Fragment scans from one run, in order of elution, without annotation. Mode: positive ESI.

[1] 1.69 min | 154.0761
88.030 34
95.046 25
95.086 33
100.992 27
105.035 56
107.085 23
109.063 25
109.099 38
110.068 29
111.042 30
115.016 31
117.035 28
131.972 25
135.016 30
135.053 28
136.071 30
136.107 25
140.066 35
141.067 35
143.041 35
143.973 23
154.074 100

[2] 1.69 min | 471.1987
123.056 14
157.084 13
183.098 17
204.991 12
233.076 21
234.086 16
249.065 13
261.109 36
262.116 14
286.066 14
297.048 13
298.101 12
301.077 19
309.235 13
311.186 16
330.050 20
332.136 12
334.102 17
337.105 100
338.107 30
339.107 13
430.958 13

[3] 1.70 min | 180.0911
91.049 65
108.992 99
109.041 89
115.076 68
118.042 90
139.965 79
141.021 62
144.002 65
145.015 81
151.038 69
151.931 68
157.074 83
157.972 71
158.027 100
162.001 94
163.078 76
167.035 82
169.037 68
170.073 97
171.085 93
177.024 85
178.017 74

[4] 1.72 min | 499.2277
156.086 28
163.078 19
170.875 21
185.084 21
199.060 35
205.108 23
211.076 21
233.099 20
236.034 20
239.055 26
259.063 19
261.107 39
262.132 20
337.104 97
338.108 43
343.095 19
357.096 24
359.079 19
365.137 100
366.138 22
366.189 18
456.324 20

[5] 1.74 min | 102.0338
79.018 84
79.098 24
84.964 19
88.022 100
92.035 8
97.028 49
99.083 5

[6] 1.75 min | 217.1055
96.084 29
105.035 49
106.037 34
113.094 28
139.080 30
143.106 38
155.035 31
157.087 45
157.847 28
159.099 27
160.987 61
161.058 30
175.077 27
179.104 27
182.099 34
183.099 66
193.943 30
195.055 44
200.076 29
204.059 40
207.054 29
217.105 100

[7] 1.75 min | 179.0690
84.958 28
85.061 24
96.089 29
105.033 34
118.042 31
138.064 25
141.955 29
143.106 39
144.062 42
145.046 38
150.089 37
152.950 35
158.062 34
159.067 32
164.047 26
167.019 28
167.977 32
170.075 40
171.084 100
173.057 27
175.111 23
176.968 26

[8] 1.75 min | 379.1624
125.091 65
127.009 66
133.085 98
167.035 100
190.064 62
191.058 98
197.025 61
199.077 86
202.104 74
203.080 62
206.051 57
206.083 66
213.112 59
217.071 62
219.057 71
237.068 78
245.069 72
259.086 62
292.066 62
299.138 63
348.129 71
358.078 62

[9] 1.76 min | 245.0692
125.987 38
144.035 34
161.119 33
167.083 72
171.033 35
171.087 41
180.071 33
180.093 63
187.102 35
189.005 41
189.129 31
195.013 29
209.119 35
211.067 41
217.074 56
219.030 32
226.097 30
229.067 30
231.093 40
234.077 33
235.085 100
236.061 30

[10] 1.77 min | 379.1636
76.069 38
85.068 51
125.096 53
173.048 34
178.123 33
183.112 47
191.060 40
197.048 32
205.099 32
211.033 40
219.053 100
223.091 44
237.009 34
238.066 33
263.076 49
277.128 48
281.137 34
291.156 35
301.029 40
333.147 44
356.186 32
359.324 48

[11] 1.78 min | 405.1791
89.042 31
143.101 32
163.078 78
163.109 40
181.053 48
187.026 47
188.071 34
199.067 52
200.064 52
227.060 45
229.079 49
233.087 29
243.093 37
245.069 77
246.062 46
263.011 29
263.077 100
272.042 33
308.114 33
324.098 29
359.176 52
403.129 34

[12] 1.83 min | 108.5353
83.047 66
84.121 32
87.005 71
97.051 100

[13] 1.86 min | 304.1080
102.094 12
105.035 13
137.059 100
153.056 12
155.035 13
199.065 24
206.086 13
209.096 14
210.094 20
213.094 13
219.925 14
227.060 20
241.093 20
244.043 13
246.072 15
248.877 17
261.058 14
261.083 14
271.069 15
273.154 17
275.047 13
285.293 14

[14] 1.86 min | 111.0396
75.018 4
88.021 100
93.069 50
96.008 35
97.028 50
100.029 30
102.031 41

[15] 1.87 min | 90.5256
79.018 40
79.064 10
86.017 9
88.023 100

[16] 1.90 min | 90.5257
79.015 39
80.018 26
85.002 44
87.118 41
88.020 100

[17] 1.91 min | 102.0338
79.017 30
86.062 16
88.022 100
97.026 21
100.033 17
102.033 16

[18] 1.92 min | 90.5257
79.018 93
88.022 100
89.017 12
90.528 43

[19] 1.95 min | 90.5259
79.018 48
87.001 32
88.021 100
88.050 22

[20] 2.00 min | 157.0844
93.075 14
95.088 11
97.060 19
97.090 12
106.030 9
119.038 12
121.070 10
123.041 10
124.026 10
128.039 7
135.051 11
139.074 12
139.984 12
141.093 12
142.978 12
142.994 7
146.044 12
146.061 9
149.031 10
153.026 9
154.058 10
157.084 100

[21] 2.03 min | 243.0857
99.079 38
101.057 41
107.019 37
121.099 37
123.047 52
155.072 53
165.087 39
170.057 37
177.047 55
181.048 100
183.095 40
190.130 45
195.067 64
197.047 52
221.077 38
222.050 41
225.075 84
225.111 43
226.893 38
227.196 38
231.045 41
243.084 82

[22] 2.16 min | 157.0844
84.957 23
96.049 22
97.070 21
97.995 21
101.022 18
105.033 22
111.084 23
115.093 23
116.999 15
121.062 18
123.016 20
123.043 24
132.982 23
138.036 26
139.077 23
140.111 27
141.091 39
145.051 20
146.061 25
147.053 20
155.104 22
157.086 100

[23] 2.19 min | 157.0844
93.077 14
95.085 11
97.066 11
97.994 13
98.972 10
99.085 10
105.007 13
105.031 12
106.997 13
109.059 8
110.106 20
111.084 17
120.088 12
122.096 13
126.119 7
137.057 14
139.076 24
145.047 15
152.054 16
154.061 15
155.055 13
157.084 100

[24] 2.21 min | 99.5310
98.983 38
99.004 44
99.043 48
99.082 100
100.021 44

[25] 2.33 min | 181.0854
84.059 23
97.991 18
99.077 18
105.072 19
111.970 18
113.962 17
121.105 19
123.080 32
128.031 22
135.082 31
139.081 27
141.037 17
146.020 31
148.040 20
153.055 18
153.089 24
158.080 19
159.046 21
160.056 20
162.079 18
163.076 38
181.084 100

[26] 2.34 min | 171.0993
87.042 20
93.068 19
97.029 23
108.035 20
117.070 18
119.031 21
125.960 18
126.064 18
127.062 18
131.037 21
132.009 21
135.081 23
138.062 19
142.092 23
143.051 20
143.973 22
152.073 18
152.994 18
153.090 22
156.076 21
160.071 19
171.098 100

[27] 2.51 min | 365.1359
102.053 7
143.111 7
152.039 7
153.051 6
165.090 7
167.107 7
172.101 9
191.154 8
192.076 8
208.103 6
219.074 7
222.095 8
228.090 7
243.101 9
257.074 8
265.183 9
274.092 10
304.995 7
345.108 7
355.116 7
363.142 11
365.135 100

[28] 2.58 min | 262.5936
98.974 11
111.049 13
141.089 13
152.078 12
158.995 20
167.058 11
170.060 11
172.077 11
177.013 21
180.076 12
186.043 12
189.128 13
199.111 12
212.100 12
227.074 18
242.083 15
243.068 10
243.129 21
251.086 100
252.088 24
255.120 13
260.091 37

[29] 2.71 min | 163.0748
97.031 18
105.033 60
116.016 18
121.972 20
123.993 18
138.991 24
139.980 36
141.023 18
142.973 16
143.995 15
144.040 20
144.081 25
147.048 23
147.084 18
148.055 19
149.984 16
150.043 19
151.045 32
151.072 53
152.069 32
160.069 40
163.078 100

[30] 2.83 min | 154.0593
79.019 6
93.033 5
95.052 5
104.041 6
119.083 4
121.044 7
125.060 8
126.098 4
127.033 24
127.074 4
128.034 5
135.086 6
135.115 6
136.030 4
137.064 6
140.986 6
141.049 6
145.018 5
145.063 5
151.039 4
152.059 5
154.059 100

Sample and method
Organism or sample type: Homo sapiens
MS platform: maXis (Bruker Daltonics maXis series)
Preparation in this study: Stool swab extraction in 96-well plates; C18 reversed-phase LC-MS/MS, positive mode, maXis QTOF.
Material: human stool
Study: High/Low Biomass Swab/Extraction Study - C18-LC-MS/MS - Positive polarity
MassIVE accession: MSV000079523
